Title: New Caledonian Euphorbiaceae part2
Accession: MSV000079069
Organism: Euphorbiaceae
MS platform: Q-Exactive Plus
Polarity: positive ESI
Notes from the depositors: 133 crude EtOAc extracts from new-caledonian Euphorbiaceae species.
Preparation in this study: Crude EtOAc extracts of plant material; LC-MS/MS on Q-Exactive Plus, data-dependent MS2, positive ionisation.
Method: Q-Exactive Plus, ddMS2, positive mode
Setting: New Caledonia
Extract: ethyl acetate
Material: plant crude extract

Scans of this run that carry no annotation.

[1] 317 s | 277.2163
<mz>55.0549 57.0707 67.0548 69.0705 79.0547 81.0704 83.0861 91.0546 93.0703 95.0859 97.1016 105.0701 107.0858 109.1014 111.0805 119.0857 121.1013 123.1173 131.0854 133.1012 135.1168 145.1013 147.1167 149.1323 161.1325 163.1481 235.1694 277.2159</mz>
<i>16 7 31 22 52 43 13 11 100 40 8 16 63 17 6 17 72 5 5 17 66 6 13 32 9 6 6 18</i>

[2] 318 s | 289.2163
<mz>67.0548 69.0705 81.0704 93.0703 95.0859 105.0701 107.0858 109.1014 119.0858 121.1014 123.1170 131.0855 133.1013 135.1169 145.1009 147.1169 149.1323 159.1166 161.1324 163.1481 173.1327 175.1484 187.1481 203.1799 229.1948 233.1538 243.2111 289.2160</mz>
<i>15 22 67 41 83 35 100 62 45 60 29 22 43 32 21 53 21 29 29 33 34 16 29 20 55 12 12 24</i>

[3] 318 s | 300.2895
<mz>55.0548 56.0502 57.0706 58.0658 69.0704 71.0861 81.0704 83.0860 85.1015 93.0701 95.0859 104.0708 107.0858 109.1014 121.1013 133.1011 145.1013 159.1168 173.1322 252.2688 264.2672 282.2786 300.2892</mz>
<i>3 3 17 37 3 10 4 2 8 2 5 61 3 2 2 2 3 3 2 2 2 6 100</i>

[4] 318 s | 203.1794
<mz>55.0548 67.0549 69.0705 79.0548 81.0703 83.0859 84.9601 91.0547 93.0702 95.0859 105.0701 107.0857 109.1014 119.0856 121.1013 123.1170 133.1012 135.1163 143.0852 146.1043 147.1167 148.1198 161.0960 161.1323 162.9733 175.1482 180.9842 203.1793</mz>
<i>3 11 9 7 35 4 25 9 20 68 28 44 47 28 36 9 38 6 4 4 76 6 3 21 4 11 5 100</i>

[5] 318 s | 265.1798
<mz>55.0550 57.0706 63.9125 63.9163 67.0549 69.0705 71.0861 81.0704 83.0860 93.0704 95.0859 107.0499 107.0860 109.1014 121.0650 121.1018 123.1172 125.0596 127.1118 137.0597 139.0753 151.0755 163.0752 167.0700 177.0909 191.1068 247.1708 265.1780</mz>
<i>4 100 3 4 15 3 2 11 3 2 6 2 3 16 2 3 3 5 17 36 43 4 32 6 13 3 2 11</i>

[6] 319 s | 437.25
<mz>67.0547 69.0704 81.0705 83.0859 93.0702 95.0859 97.1017 107.0859 109.1015 119.0856 121.1015 123.1169 133.1011 135.1166 145.1011 147.1167 149.1329 157.1007 159.1164 161.1327 171.1165 187.1485 189.1638 199.1482 201.1638 317.2079 377.2323 437.2494</mz>
<i>24 30 46 22 31 60 11 67 75 55 57 24 48 37 31 24 18 20 42 28 23 34 22 19 25 11 40 100</i>

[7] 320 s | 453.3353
<mz>63.9358 69.0705 81.0704 83.0859 93.0704 95.0859 105.0705 107.0858 109.1014 119.0855 121.1012 123.1170 133.1012 135.0803 135.1168 145.1012 147.1168 149.0966 159.1167 161.1327 171.1167 173.1327 175.1480 185.1327 187.1484 189.1638 201.1632 203.1432</mz>
<i>71 49 62 26 29 100 28 62 73 69 77 47 69 35 47 35 44 23 52 46 27 32 31 25 32 25 33 25</i>

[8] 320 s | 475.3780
<mz>67.0547 69.0705 71.0497 81.0703 85.0652 93.0703 95.0859 99.0807 105.0702 107.0858 109.1015 111.0806 119.0855 121.1013 123.1168 133.1012 135.0807 135.1169 147.1169 149.1325 159.1170 161.1323 163.1483 173.1326 175.1480 187.1478 189.1637 191.1436</mz>
<i>23 27 28 56 93 26 71 100 23 72 73 30 48 84 53 60 43 47 54 43 34 40 25 31 29 28 54 28</i>

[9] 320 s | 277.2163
<mz>55.0549 57.0706 67.0548 69.0705 79.0547 81.0704 83.0861 91.0546 93.0703 95.0859 105.0702 107.0858 109.1014 119.0857 121.1013 123.1168 131.0856 133.1013 135.1168 145.1010 147.1169 149.1325 159.1167 161.1326 163.1481 175.1481 235.1690 277.2162</mz>
<i>16 6 27 19 50 40 13 13 100 33 14 64 18 16 61 5 6 18 60 6 12 26 5 9 6 5 5 14</i>

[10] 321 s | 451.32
<mz>69.0705 81.0705 83.0861 93.0702 95.0859 107.0858 109.1015 119.0857 121.1013 123.0807 123.1170 133.1012 135.1171 145.1013 147.1168 157.1011 159.1167 161.1327 171.1166 173.1322 185.1320 187.1477 191.1429 199.1486 211.1488 283.2056 433.3120 451.3196</mz>
<i>39 47 37 34 66 100 78 69 81 32 58 92 49 44 66 42 54 33 50 48 38 44 33 34 33 55 36 47</i>

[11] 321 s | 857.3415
<mz>86.0969 116.0709 195.0627 199.1806 227.1754 255.0837 257.1494 261.1597 263.1379 281.0993 282.1033 291.1319 295.2371 331.2013 341.1209 359.1952 367.1361 368.1399 427.1569 453.1723 454.1744 513.1954 539.2105 625.2452</mz>
<i>17 4 41 6 10 12 3 3 3 100 7 6 4 3 11 3 61 7 7 28 4 5 11 3</i>

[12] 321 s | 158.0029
<mz>55.9351 74.9381 76.9335 78.9975 92.9485 94.9438 97.0079 102.0916 106.9922 115.9642 116.9730 117.9596 125.0026 128.9508 130.0080 133.9745 135.9453 135.9702 142.0777 146.9611 158.0028</mz>
<i>8 15 6 17 4 2 31 5 94 39 4 18 100 10 2 7 4 3 3 2 2</i>

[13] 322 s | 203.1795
<mz>64.0064 64.0102 67.0549 69.0705 79.0547 81.0704 83.0861 84.9602 91.0546 93.0703 95.0859 105.0702 107.0858 109.1014 119.0857 121.1013 123.1171 133.1012 135.1165 143.0854 145.1011 147.1168 148.1201 159.1170 161.0961 161.1324 175.1481 203.1793</mz>
<i>3 3 6 8 4 26 4 13 10 18 53 28 31 40 32 22 9 35 4 4 4 63 4 3 7 23 12 100</i>

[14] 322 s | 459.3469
<mz>64.0044 69.0704 81.0703 95.0859 107.0858 109.1015 111.1171 119.0856 121.1013 123.1169 133.1011 135.1167 147.1168 149.1324 151.1116 159.1166 161.1326 165.1273 173.1324 175.1478 177.1273 187.1116 195.1741 205.1582 301.2162 405.3145 423.3256 441.3358</mz>
<i>33 27 28 75 33 63 34 25 50 33 38 38 28 19 23 24 24 19 58 19 22 30 72 21 19 71 100 39</i>

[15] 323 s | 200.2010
<mz>55.0548 57.0706 63.9618 63.9656 69.0705 71.0495 71.0861 74.0606 74.0971 81.0703 83.0862 85.1015 88.0762 95.0861 97.1016 100.0762 102.0917 107.0857 116.1072 128.9506 130.1227 131.0857 144.1385 145.1015 157.1015 159.1169 173.1325 200.2009</mz>
<i>1 11 1 1 2 1 4 7 1 1 1 1 24 1 1 2 14 1 5 1 1 1 1 2 1 2 1 100</i>

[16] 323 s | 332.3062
<mz>60.0563 69.0705 72.0562 81.0704 95.0859 137.1324 196.1807 332.3055</mz>
<i>100 29 9 53 13 6 23 9</i>

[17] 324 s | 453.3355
<mz>69.0706 81.0705 93.0705 95.0860 105.0702 107.0859 109.1015 119.0858 121.1014 123.1170 133.1013 135.1169 145.1010 147.1167 149.1327 159.1170 161.1324 163.1118 171.1168 173.1323 175.1482 185.1325 187.1484 189.1642 201.1640 213.1640 435.3284 453.3362</mz>
<i>45 60 40 100 35 77 99 69 92 52 81 67 55 60 34 60 46 33 41 50 49 44 57 48 55 38 42 33</i>

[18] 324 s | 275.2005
<mz>55.0550 67.0549 69.0705 79.0547 81.0705 83.0860 91.0547 93.0704 95.0860 97.0652 105.0703 107.0858 109.1018 117.0701 119.0859 121.1016 131.0859 133.1013 135.1170 145.1012 147.1169 149.0965 159.1169 161.1327 173.1329 229.1952 257.1905 275.2009</mz>
<i>17 25 21 17 33 16 48 24 29 7 73 24 15 15 70 19 24 100 12 32 63 8 30 23 16 9 12 76</i>

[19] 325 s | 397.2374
<mz>63.9433 69.0705 81.0704 93.0704 95.0132 95.0859 105.0701 107.0859 109.1015 119.0857 121.1014 123.1168 131.0856 133.1013 135.1170 145.1010 147.1168 159.1169 161.1327 173.1326 177.1272 185.1323 187.1482 201.1638 227.1789 229.1588 267.2113 285.2218</mz>
<i>13 16 23 24 51 38 25 34 33 28 37 13 16 29 19 29 35 31 14 24 20 15 28 100 19 16 22 22</i>

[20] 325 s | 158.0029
<mz>55.9352 74.9382 76.9336 78.9976 92.9486 94.9440 97.0081 102.0919 106.9924 115.9645 116.9609 116.9733 117.9599 125.0028 128.9510 130.0085 133.9749 135.9457 135.9703 142.0781 146.9615 158.0029</mz>
<i>8 17 7 18 5 3 32 5 93 44 2 3 22 100 9 2 8 4 4 3 2 2</i>

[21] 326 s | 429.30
<mz>63.9437 69.0705 81.0706 83.0861 93.0702 95.0859 107.0861 109.1017 119.0859 121.1016 123.0809 133.1013 135.1171 137.0599 145.1012 147.1170 149.1327 159.1171 161.1328 163.1114 173.1326 175.1485 177.1275 187.1484 191.1072 195.1386 233.1539 373.2759</mz>
<i>89 38 56 28 43 95 74 72 93 99 32 80 67 31 39 81 37 43 59 40 31 27 40 41 50 32 100 35</i>

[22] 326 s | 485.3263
<mz>69.0706 81.0704 93.0705 95.0861 107.0860 109.1017 119.0858 121.1015 123.1170 133.1015 135.1172 145.1013 147.1174 149.1323 159.1171 161.1327 173.1329 175.1483 185.1331 187.1482 189.1632 199.1483 203.1428 205.1590 231.1384 233.1538 353.2468 467.3191</mz>
<i>39 65 34 100 74 73 62 88 45 82 46 38 51 27 50 39 43 91 28 39 29 28 38 34 29 33 50 51</i>

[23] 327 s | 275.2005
<mz>55.0549 57.0341 64.0580 67.0548 69.0705 79.0547 81.0704 83.0859 91.0546 93.0703 95.0859 105.0702 107.0857 109.1015 117.0703 119.0857 121.1014 131.0855 133.1012 135.1169 145.1011 147.1168 159.1167 161.1325 173.1329 219.1743 257.1888 275.2004</mz>
<i>20 14 15 28 27 21 44 18 57 38 39 86 35 18 16 96 23 31 100 14 38 96 35 33 17 20 15 100</i>

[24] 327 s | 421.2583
<mz>81.0704 93.0702 95.0859 105.0702 107.0858 109.1014 111.0807 119.0857 121.1013 123.1170 131.0856 133.1012 135.0804 135.1169 145.1011 147.1168 149.0961 149.1324 151.0754 159.1167 161.1324 171.1167 173.1324 175.1116 185.1326 187.1479 199.1481 283.2057</mz>
<i>35 38 54 37 67 45 24 55 64 29 22 54 91 39 34 100 30 25 40 45 47 19 20 22 24 32 22 30</i>

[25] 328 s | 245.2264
<mz>55.0549 67.0548 69.0704 79.0548 81.0704 83.0860 93.0703 95.0859 97.1016 105.0702 107.0859 109.1014 111.1172 119.0855 121.1013 123.1169 133.1011 135.1169 136.1201 137.1324 147.1168 149.1325 150.1355 161.1324 163.1481 175.1481 189.1636 245.2262</mz>
<i>11 12 22 7 51 13 29 74 31 10 48 54 9 12 43 33 14 89 6 15 20 100 7 30 48 33 39 58</i>

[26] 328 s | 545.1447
<mz>414.0722 415.0827 426.0738 427.0807 428.0874 429.0999 430.1020 438.0739 439.0795 441.0997 442.1038 444.0829 445.0914 446.0965 453.0955 455.0765 456.0827 457.0901 459.1072 460.1124 470.0998 471.1073 472.0790 487.1024 488.1068 502.1270 503.1299 545.1445</mz>
<i>10 5 4 29 8 22 4 3 3 15 6 14 33 3 6 10 19 4 100 19 22 40 8 61 10 8 3 10</i>

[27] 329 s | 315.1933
<mz>67.0548 69.0705 81.0705 83.0859 93.0702 95.0860 105.0701 107.0860 109.1015 119.0856 121.1015 123.1170 131.0857 133.1012 135.1169 145.1011 147.1168 159.1167 161.1324 163.1485 173.1323 177.1273 187.1118 187.1478 189.1633 201.1635 297.2585 315.1927</mz>
<i>29 19 54 19 36 100 21 47 74 31 43 25 21 29 33 25 24 27 33 10 27 24 58 22 10 10 17 27</i>

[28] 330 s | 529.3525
<mz>69.0705 81.0703 95.0859 107.0860 109.1014 119.0857 121.1015 123.1172 133.1012 135.1172 145.1012 147.1167 159.1170 161.1322 173.1327 185.1329 187.1481 189.1638 201.1638 203.1430 217.1584 229.1586 245.1539 375.2314 433.3100 511.3446 512.3431 529.3530</mz>
<i>19 30 51 38 50 36 100 32 42 40 20 33 21 18 19 27 24 24 20 21 20 24 28 20 24 62 19 65</i>

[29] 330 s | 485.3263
<mz>69.0704 81.0703 93.0703 95.0859 107.0857 109.1013 119.0855 121.1012 123.1170 133.1009 135.0806 135.1170 145.1011 147.1168 149.1326 159.1167 161.1322 173.1321 175.1481 187.1476 203.1431 215.1429 231.1386 233.1529 353.2477 449.3054 467.3165 485.3262</mz>
<i>24 45 27 79 49 44 44 52 28 50 24 29 31 33 24 27 30 38 23 27 26 24 27 33 24 39 100 50</i>

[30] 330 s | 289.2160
<mz>63.9454 81.0703 93.0702 95.0858 105.0702 107.0858 109.1014 119.0857 121.1013 123.1169 133.1011 135.1168 145.1011 147.1167 149.1324 159.1165 161.1323 163.1480 173.1323 187.1480 193.1222 201.1638 219.1381 233.1533 243.2104 244.2141 271.2046 289.2163</mz>
<i>12 22 20 56 8 37 41 10 58 22 25 72 9 27 32 18 15 10 23 28 11 8 10 8 100 10 8 25</i>
